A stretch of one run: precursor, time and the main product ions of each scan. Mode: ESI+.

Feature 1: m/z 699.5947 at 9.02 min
429.3012:6 439.2014:4 495.2673:15 551.3262:17 579.5364:23 601.5195:26 607.3928:24 663.4472:87 680.3730:7 680.4854:11 680.6302:11 680.6814:3 699.5945:100

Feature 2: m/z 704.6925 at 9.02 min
280.2617:5 429.3050:5 495.2692:6 551.3335:6 579.5372:20 601.5185:24 607.3946:11 663.4573:35 680.4896:7 686.6877:6 699.4924:100 699.5956:76 699.6935:8 704.6876:69

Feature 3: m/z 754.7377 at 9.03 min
59.0628:7 280.2655:9 308.2934:4 429.2975:4 495.2700:5 551.3331:5 579.5352:14 601.5193:19 607.3861:6 663.4510:24 680.4653:4 686.6892:13 699.4940:70 699.6005:62 699.6592:3 699.7142:5 704.5530:4 704.5920:7 704.6895:100 754.7393:46

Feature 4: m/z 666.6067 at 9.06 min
171.1200:4 184.9609:5 199.1477:5 213.1582:8 268.9742:7 269.1340:4 269.2277:28 301.1466:3 346.3312:5 346.3485:5 360.3588:12 624.6301:4 626.6130:100 629.6298:3 648.6816:3 661.4274:4 661.4949:6 661.5501:25 661.5955:6 661.6362:27 661.7078:3 666.6041:80

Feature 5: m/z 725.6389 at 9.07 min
59.0629:4 581.5469:10 626.6161:4 666.6078:7 678.6797:17 696.5359:4 696.6664:73 718.5971:8 718.6689:100 725.6423:16

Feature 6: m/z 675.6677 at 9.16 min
281.2834:6 360.3513:70 638.5911:11 640.6271:100 641.6931:34 641.9211:6 642.0862:35 642.1210:5 642.3003:21 642.4739:57 642.6675:22 642.8806:27 658.6393:10 675.6658:12

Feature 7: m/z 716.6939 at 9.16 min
59.0628:22 360.3520:31 640.6284:100 716.6939:67

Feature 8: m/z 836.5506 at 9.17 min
360.3525:4 640.6260:48 651.5345:29 716.6914:100 836.5410:42

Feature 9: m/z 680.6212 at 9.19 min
551.3315:1 607.3892:1 645.6434:1 649.5203:1 663.4553:2 678.4564:6 680.6218:100

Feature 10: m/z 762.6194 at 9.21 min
184.0723:10 680.6223:100 681.6281:5 683.6318:73 702.6070:6 762.6142:86

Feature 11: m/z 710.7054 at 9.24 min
391.2878:6 581.5419:5 642.6384:6 643.6380:42 678.6777:3 696.5967:100 710.7025:17

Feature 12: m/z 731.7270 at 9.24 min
581.5400:5 642.6331:7 643.6379:33 692.6953:10 696.5961:100 710.7018:29

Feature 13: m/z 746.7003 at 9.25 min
88.1129:8 89.0715:4 605.5474:3 642.6393:5 643.6417:30 678.6627:6 680.6288:5 686.6210:4 692.6939:7 696.5960:100 710.7016:23 731.6035:7 731.7387:4

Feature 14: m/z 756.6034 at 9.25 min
337.2444:3 355.2547:10 373.2654:2 581.5388:2 642.6436:4 643.6414:16 680.6219:7 686.6438:4 692.6942:5 696.5927:63 710.6641:3 710.7022:8 731.6237:3 731.7477:2 745.7423:4 746.5783:5 746.6715:3 746.7189:8 746.7514:2 756.6115:100

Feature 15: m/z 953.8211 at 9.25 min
279.1566:5 355.2521:19 373.2640:5 640.6337:10 643.6419:10 675.6617:4 680.6145:3 692.6896:4 696.5914:61 710.7047:5 731.6148:3 745.7443:5 746.6956:3 756.6085:100

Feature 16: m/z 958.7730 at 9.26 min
279.1581:6 301.1413:35 355.2543:7 640.6285:20 643.6384:4 675.6680:5 680.6212:100 696.5904:33 710.7036:4 756.6066:57 953.7686:5 958.7758:44

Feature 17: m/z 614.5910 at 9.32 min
59.0634:9 113.0560:8 129.0516:25 137.1416:9 175.1511:10 177.1155:10 190.1763:8 283.2627:54 297.0085:37 299.0382:13 313.0346:10 313.2714:32 327.0438:10 336.1321:14 341.3174:44 415.2656:8 549.3293:14 563.3240:18 563.3485:54 579.3550:19 579.3964:28 579.4981:9 579.5294:100 581.3329:19 597.3636:22 597.3845:14 597.5546:9 597.5864:14

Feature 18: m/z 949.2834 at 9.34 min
59.0624:3 355.0706:8 359.0291:3 429.0897:14 647.4588:5 906.2632:100 949.2874:59

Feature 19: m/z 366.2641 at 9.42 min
88.1130:100 149.0235:3 301.1429:44 366.2645:10

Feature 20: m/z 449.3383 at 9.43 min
59.0626:100 279.0964:5 301.1422:53 366.2635:46 449.3397:27

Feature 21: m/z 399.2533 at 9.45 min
55.0580:5 59.0618:29 119.0877:27 121.1044:22 136.0454:4 137.1054:25 138.0629:4 150.9728:7 154.0620:23 154.0699:15 155.0832:8 155.0933:8 172.9862:12 173.0934:12 173.9905:50 197.0835:100 197.1010:13 197.1301:62 197.1565:4 199.0757:26 298.2310:16 299.1676:16 338.9698:17 381.2431:6 399.2509:98

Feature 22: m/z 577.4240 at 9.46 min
132.1507:8 133.1415:11 135.1142:10 151.1515:6 154.0651:14 155.1138:10 163.1478:12 179.1007:7 181.1636:7 189.1643:8 197.0797:100 197.1281:8 197.1555:9 199.0774:23 211.0978:9 245.1184:6 255.1891:8 265.2590:8 317.1231:29 338.9607:9 381.2422:35 399.2525:90 399.3137:27 505.3759:14 523.3204:17 523.3798:77 545.5686:6 577.4255:81

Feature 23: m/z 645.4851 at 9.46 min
121.1010:8 149.1335:8 177.1674:6 189.1653:7 197.0808:84 197.1301:7 199.0675:7 205.0846:9 245.2278:11 263.1245:8 271.1253:7 289.1439:8 399.1935:14 399.2475:12 399.2571:12 399.2664:12 399.3226:30 523.3091:14 523.3514:31 523.3938:38 523.5944:26 577.3977:13 577.4319:49 577.4528:15 577.4802:11 577.5195:52 577.5826:41 645.4944:100

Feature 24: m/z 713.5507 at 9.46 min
197.0805:84 237.1235:13 277.1432:10 381.2403:10 399.2439:25 399.2622:25 440.3828:22 468.4175:34 496.4295:12 523.3554:16 523.3849:26 523.4369:13 523.4830:13 577.4151:43 577.4512:26 577.5204:92 577.5857:32 577.6140:10 641.6522:26 645.4717:54 645.5001:56 645.5707:13 645.6158:48 659.2913:20 659.4669:26 659.5026:70 659.6420:32 713.5562:100

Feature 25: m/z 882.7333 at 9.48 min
796.6309:100 801.5577:7 801.6434:27 801.7302:7 882.7333:13

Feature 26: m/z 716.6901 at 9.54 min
59.0620:2 133.0854:1 177.1081:1 184.0729:2 221.1422:1 326.1655:1 374.9980:1 403.0216:1 429.2911:1 464.2200:1 467.3878:1 575.4956:1 601.5084:1 601.5317:2 601.5515:1 627.2618:1 681.3951:1 698.7010:1 699.4052:1 699.4210:1 699.4470:1 699.5040:1 699.5928:4 699.6499:1 714.4127:1 716.6871:100

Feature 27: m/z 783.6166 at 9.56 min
184.0735:2 393.2991:2 600.5051:1 699.5861:1 716.4461:6 716.5447:6 716.6880:26 724.4995:2 783.6105:100

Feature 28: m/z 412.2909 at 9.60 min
59.0503:9 59.0588:7 87.0434:9 102.1302:3 132.1414:4 134.1463:3 145.0871:4 149.0242:14 159.0662:7 175.1340:12 187.0921:6 203.1239:8 219.0511:4 279.0932:11 279.1603:10 361.2175:5 363.3003:4 366.2017:5 366.2671:64 379.2274:7 379.3099:4 380.2781:100 380.3085:7 395.2585:25 396.1856:6 396.2631:42 396.3043:12 412.2968:48

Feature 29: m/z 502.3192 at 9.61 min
88.1124:9 363.1685:11 366.2729:6 367.2599:3 380.2910:14 391.2827:7 395.2656:10 396.2694:9 412.2909:8 412.4313:4 449.3385:100 449.4054:5 475.3000:11 485.3273:4 485.3515:6 492.2408:4 492.3305:6 492.4096:69 492.4675:6 492.5466:3 502.3214:17

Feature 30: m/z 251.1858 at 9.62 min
57.0380:3 59.0527:33 82.0739:4 117.0853:4 121.0287:33 121.0944:4 125.0874:7 148.9393:4 149.0235:100 149.0599:18 149.0728:7 164.0760:4 168.0583:6 168.1114:12 168.1553:6 175.1261:6 177.0557:11 191.0422:6 205.1221:11 205.1341:3 209.0823:13 209.1419:6 233.1079:12 251.1889:45

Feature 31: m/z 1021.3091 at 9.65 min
59.0618:4 299.0620:5 301.1400:4 355.0699:6 429.0896:9 503.1087:8 762.5995:31 980.2786:100 980.5987:5 1021.3055:70

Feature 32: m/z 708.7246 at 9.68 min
149.0237:46 167.0343:4 279.1617:6 301.1433:4 391.2871:29 478.2291:5 478.3253:4 478.3891:100 690.7105:27 708.7280:46

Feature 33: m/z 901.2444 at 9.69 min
184.0725:16 478.3905:7 596.7758:4 612.8865:4 690.7145:8 708.7234:12 760.4702:4 760.5856:100 760.7575:12 901.2357:26

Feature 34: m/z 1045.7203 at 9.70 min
596.7631:5 596.7882:5 597.7794:7 612.8767:3 690.7064:4 708.7195:6 760.5866:64 760.7539:7 901.2308:44 945.6972:100 945.8088:11

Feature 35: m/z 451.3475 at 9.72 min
59.0628:27 60.0638:5 149.0221:100 191.0733:5 301.1436:5 306.2599:4 307.1755:5 307.2114:4 307.2239:3 324.0175:3 324.1687:4 324.1891:9 324.2079:11 324.2343:9 324.2540:5 324.3252:53

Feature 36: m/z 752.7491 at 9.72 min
149.0223:4 301.1428:2 307.2115:2 310.3126:1 320.3321:1 324.1868:1 324.2098:1 324.2301:2 324.3226:5 328.3116:2 338.3479:2 356.3575:1 361.2775:3 392.2965:2 451.3502:3 451.3862:1 716.7222:1 716.7535:3 717.7208:1 734.7321:28 735.4885:1 735.7182:1 752.7431:100

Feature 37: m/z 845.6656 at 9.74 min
491.3450:4 495.4437:19 567.4382:4 623.5059:7 655.5679:24 734.7389:23 743.6334:7 752.5630:9 752.7481:55 763.5020:4 774.5563:11 774.6458:3 774.7308:88 775.5412:6 781.5312:4 803.6750:11 840.5673:25 840.7137:100 841.1570:29 845.6746:75

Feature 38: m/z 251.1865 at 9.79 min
53.0403:4 59.0499:27 59.0618:7 121.0285:4 128.9552:4 132.9863:9 137.0352:10 137.0606:4 149.0222:100 149.0579:3 177.0562:8 196.1431:13 196.1540:5 221.1324:9 238.1485:4 238.1570:32 238.1940:9 251.1870:12

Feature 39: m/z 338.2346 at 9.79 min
59.0628:100 60.0660:16 60.0823:26 88.1112:5 101.0570:5 149.0230:19 149.0572:5 168.0601:6 209.1480:6 238.1537:7 251.1393:7 251.1562:5 251.1853:10

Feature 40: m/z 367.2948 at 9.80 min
88.1130:100 89.1162:38 279.0949:3

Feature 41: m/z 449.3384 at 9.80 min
59.0629:100 366.2646:30 367.2651:19 449.3392:40

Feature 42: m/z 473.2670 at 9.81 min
59.0623:23 301.1385:4 366.2633:34 367.2467:11 367.2663:7 367.2867:4 367.3748:3 449.3394:100 464.2361:4 464.3117:5 464.3812:26 473.2690:42

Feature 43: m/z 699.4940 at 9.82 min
120.9666:1 338.3391:1 366.2647:6 367.2594:5 367.2825:1 367.3624:1 373.1829:1 413.2587:1 415.2846:1 429.3133:1 447.1247:1 447.2413:1 449.2344:1 449.3383:22 449.4002:1 464.1383:1 464.3238:2 464.3609:2 464.3785:4 473.2652:15 473.3294:3 473.3616:2 579.5333:15 601.5176:21 699.4880:100

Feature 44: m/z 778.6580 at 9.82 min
239.0589:4 255.0524:5 271.0467:9 449.3384:12 464.3739:3 473.2637:8 479.3047:4 491.3416:18 507.3329:5 579.5333:20 601.5173:26 699.4937:100 699.5911:4 699.6662:14 731.5870:5 743.6144:66 761.6365:22 778.6546:58

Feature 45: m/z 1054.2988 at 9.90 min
197.0800:6 239.0952:2 295.1030:1 299.0620:5 355.0709:11 359.0276:1 415.0363:1 429.0884:6 503.1081:5 577.1263:2 845.6874:2 863.6936:12 880.7178:30 1037.2733:2 1054.3010:100

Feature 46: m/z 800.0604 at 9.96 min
59.0625:28 149.0167:1 392.2846:1 742.0034:10 800.0600:100

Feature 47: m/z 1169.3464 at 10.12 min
355.0718:5 429.0912:7 891.2546:5 920.7773:4 925.7242:14 1111.2933:3 1128.3192:100 1128.8745:6 1169.3479:52

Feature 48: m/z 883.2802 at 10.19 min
509.4580:6 521.4587:3 523.4738:5 535.4744:19 537.4887:25 549.4890:17 551.5033:5 563.5030:8 578.8169:19 579.8228:19 580.8289:12 581.8384:5 610.8755:11 611.8845:10 612.8885:5 790.8007:5 808.5847:12 808.7402:100 883.2809:98

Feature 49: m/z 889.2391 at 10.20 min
535.4725:4 537.4894:4 578.8189:15 579.8243:15 580.8336:10 581.8331:4 610.8742:8 611.8783:9 612.8831:5 808.7392:27 883.2744:100 883.7541:9 883.8404:3 889.2413:68

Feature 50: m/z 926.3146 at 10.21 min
537.4841:3 578.8208:9 579.5235:4 579.8251:5 580.8328:5 610.8706:3 808.7438:11 883.2806:55 889.2418:100 889.4658:3 889.7293:17 926.3185:9

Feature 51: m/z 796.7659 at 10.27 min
495.4417:5 523.4731:100 537.4888:7 551.5045:55

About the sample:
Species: Mus musculus
Sample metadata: genotype: Abca1/Abcg1 double knockout, cone specific; material: retinal tissue; time: 1 year old
Data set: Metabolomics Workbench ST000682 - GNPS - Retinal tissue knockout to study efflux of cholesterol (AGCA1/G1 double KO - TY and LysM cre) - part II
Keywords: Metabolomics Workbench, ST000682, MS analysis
